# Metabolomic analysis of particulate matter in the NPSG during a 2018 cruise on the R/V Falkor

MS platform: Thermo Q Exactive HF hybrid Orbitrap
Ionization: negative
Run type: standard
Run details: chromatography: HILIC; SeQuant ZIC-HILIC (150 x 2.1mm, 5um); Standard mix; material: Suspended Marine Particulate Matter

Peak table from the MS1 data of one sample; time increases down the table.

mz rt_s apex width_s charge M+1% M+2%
138.066 737 2.3e5 12 - - -
97.040 737 2.1e5 8 - - -
187.062 737 1.9e5 16 - - -
111.019 737 1.7e5 14 - - -
172.062 737 1.6e5 16 - - -
99.019 737 1.5e5 6 - - -
144.056 737 1.5e5 6 - - -
198.078 737 1.5e5 7 - - -
137.035 737 1.5e5 11 - - -
96.008 737 1.4e5 4 - - -
125.035 737 1.2e5 22 - - -
213.073 737 1.1e5 45 - - -
302.534 739 5.3e5 14 - - -
207.977 739 2.5e5 13 - - -
60.957 739 2.1e5 11 - - -
149.962 739 1.9e5 29 - - -
171.015 739 1.9e5 13 - - -
210.986 739 1.7e5 13 - - -
173.008 739 1.2e5 21 - - -
215.092 740 8.8e4 7 - - -
323.029 741 1.6e5 14 - - -
99.044 741 9.1e4 16 - - -
140.965 741 4.2e5 128 - - -
83.993 741 1.2e5 31 - - -
145.013 741 1.0e5 4 - - -
158.007 741 6.7e4 7 - - -
114.935 742 4.6e5 137 - - -
61.027 742 2.7e5 19 - - -
628.044 742 2.2e5 11 - - -
114.972 742 1.0e5 7 - - -
192.976 742 9.5e4 29 - - -
173.082 744 9.1e4 13 - - -
227.326 746 2.0e5 63 - - -
203.093 746 1.1e5 10 - - -
275.125 746 9.2e4 4 - - -
116.024 746 8.6e4 6 - - -
60.967 747 2.6e5 5 - - -
168.990 747 1.4e5 12 - - -
227.329 747 1.3e5 10 - - -
61.009 747 1.2e5 6 - - -
143.070 747 6.6e4 7 - - -
115.039 748 1.3e5 29 - - -
96.969 749 3.2e5 38 - - -
61.010 749 1.5e5 19 - - -
92.959 749 1.2e5 32 - - -
96.976 749 1.2e5 13 - - -
198.956 749 1.1e5 20 - - -
160.051 750 1.2e5 28 - - -
146.035 750 1.0e5 8 - - -
119.024 750 9.2e4 8 - - -
178.959 750 6.2e4 5 - - -
78.958 750 1.1e5 16 - - -
89.023 750 1.0e5 14 - - -
60.869 751 3.8e5 5 - - -
354.883 751 7.7e4 9 - - -
134.985 752 1.1e5 40 - - -
207.953 753 1.0e5 41 - - -
256.423 754 8.3e4 6 - - -
157.122 755 2.5e5 29 - - -
65.997 755 1.8e5 16 - - -
60.974 755 1.2e5 14 - - -
256.947 755 1.2e5 22 - - -
100.039 755 9.7e4 20 - - -
129.091 757 1.2e5 51 - - -
249.970 758 1.3e5 19 - - -
61.017 759 5.7e5 6 - - -
90.009 759 1.9e5 5 - - -
74.024 759 1.4e5 19 - - -
96.055 760 9.7e4 26 - - -
220.178 760 7.3e4 8 - - -
312.397 760 9.4e4 6 - - -
291.109 761 2.2e5 12 - - -
136.051 762 5.0e5 13 - - -
65.013 762 4.7e5 10 - - -
163.062 762 3.6e5 9 - - -
95.024 762 3.5e5 10 - - -
147.067 762 2.5e5 15 - - -
261.040 762 2.1e5 14 - - -
100.984 762 1.9e5 17 - - -
125.035 762 1.6e5 25 - - -
161.045 762 1.6e5 24 - - -
149.046 762 1.4e5 11 - - -
173.082 762 1.3e5 12 - - -
108.055 762 8.9e4 8 - - -
208.949 763 1.4e5 35 - - -
173.008 763 1.2e5 5 - - -
60.957 764 2.1e5 6 - - -
310.898 764 1.5e5 17 - - -
135.970 764 1.1e5 11 - - -
68.013 765 5.5e5 8 - - -
61.017 765 5.0e5 4 - - -
60.869 765 5.0e5 14 - - -
111.055 765 2.3e5 9 - - -
61.010 765 1.5e5 22 - - -
99.019 765 1.4e5 11 - - -
114.019 765 1.3e5 8 - - -
66.009 766 3.4e5 7 - - -
84.008 766 1.3e5 48 - - -
198.955 766 1.0e5 13 - - -
157.015 767 1.3e5 30 - - -
97.040 768 1.7e5 15 - - -
93.008 768 1.5e5 15 - - -
202.073 768 1.3e5 7 - - -
165.019 769 2.1e5 13 - - -
96.976 769 1.3e5 11 - - -
134.985 769 1.2e5 29 - - -
172.957 769 7.4e4 11 - - -
61.036 770 2.5e5 44 - - -
76.997 770 1.2e5 58 - - -
158.963 770 1.0e5 8 - - -
161.081 771 1.2e5 23 - - -
61.027 772 3.1e5 43 - - -
327.058 772 1.1e5 8 - - -
192.976 772 9.4e4 9 - - -
61.005 773 2.0e5 16 - - -
173.008 773 9.5e4 5 - - -
61.017 774 5.8e5 4 - - -
60.869 774 4.6e5 5 - - -
229.012 774 2.4e5 24 - - -
207.953 774 1.5e5 21 - - -
89.023 774 9.7e4 19 - - -
114.019 775 1.2e5 16 - - -
75.008 775 1.0e5 20 - - -
256.947 775 9.9e4 10 - - -
148.051 776 5.4e5 11 - - -
92.024 776 5.3e5 11 - - -
66.009 776 4.5e5 10 - - -
134.035 776 4.3e5 4 - - -
82.029 776 4.1e5 12 - - -
110.035 776 3.3e5 3 - - -
107.024 776 3.2e5 4 - - -
107.043 776 3.1e5 6 - - -
162.066 776 2.6e5 10 - - -
65.997 776 1.9e5 9 - - -
111.019 776 1.7e5 15 - - -
134.071 776 1.5e5 9 - - -
99.019 776 1.4e5 14 - - -
161.046 776 1.0e5 15 - - -
100.039 776 1.0e5 20 - - -
113.034 776 8.8e4 9 - - -
61.003 777 3.2e5 16 - - -
134.984 778 1.2e5 14 - - -
115.003 778 1.1e5 9 - - -
142.962 778 9.1e4 12 - - -
80.011 778 8.9e4 7 - - -
103.002 779 5.4e5 26 - - -
93.008 779 1.9e5 9 - - -
190.073 779 1.4e5 10 - - -
205.072 779 1.3e5 25 - - -
96.008 779 1.1e5 8 - - -
108.056 779 9.8e4 9 - - -
133.013 780 5.9e5 13 - - -
213.149 780 7.7e4 8 - - -
60.974 781 1.8e5 18 - - -
311.398 781 1.2e5 8 - - -
311.897 781 1.2e5 44 - - -
230.954 781 9.1e4 13 - - -
171.067 781 4.3e5 6 - - -
118.040 781 4.0e5 10 - - -
177.077 781 1.8e5 13 - - -
99.044 781 1.5e5 24 - - -
198.078 781 1.5e5 9 - - -
172.062 781 1.5e5 10 - - -
215.092 781 1.2e5 15 - - -
137.035 781 1.2e5 10 - - -
185.082 781 9.4e4 13 - - -
78.918 782 1.0e5 14 - - -
96.976 783 1.2e5 22 - - -
249.970 783 1.1e5 16 - - -
83.993 783 1.1e5 8 - - -
164.082 784 8.6e4 11 - - -
560.876 785 1.5e5 27 - - -
127.039 787 9.8e4 8 - - -
227.328 788 1.5e5 12 - - -
89.023 788 1.2e5 8 - - -
135.970 789 1.1e5 11 - - -
213.073 790 9.2e4 12 - - -
256.947 790 9.7e4 24 - - -
250.963 790 9.2e4 9 - - -
60.967 791 3.1e5 8 - - -
312.896 791 9.8e4 4 - - -
150.959 792 2.1e5 33 - - -
60.979 793 1.7e5 24 - - -
587.018 794 2.7e5 13 - - -
135.970 795 8.6e4 5 - - -
282.020 796 3.2e5 9 - - -
61.017 796 2.5e5 7 - - -
66.009 797 3.2e5 5 - - -
149.046 797 2.0e5 8 - - -
161.046 797 1.2e5 5 - - -
203.093 797 1.2e5 7 - - -
60.974 797 1.2e5 9 - - -
198.078 797 1.1e5 7 - - -
100.039 797 1.0e5 4 - - -
61.010 799 1.3e5 33 - - -
348.870 799 1.1e5 15 - - -
174.974 799 8.9e4 8 - - -
312.397 799 8.6e4 6 - - -
63.999 800 1.4e5 5 - - -
166.054 800 1.1e5 42 - - -
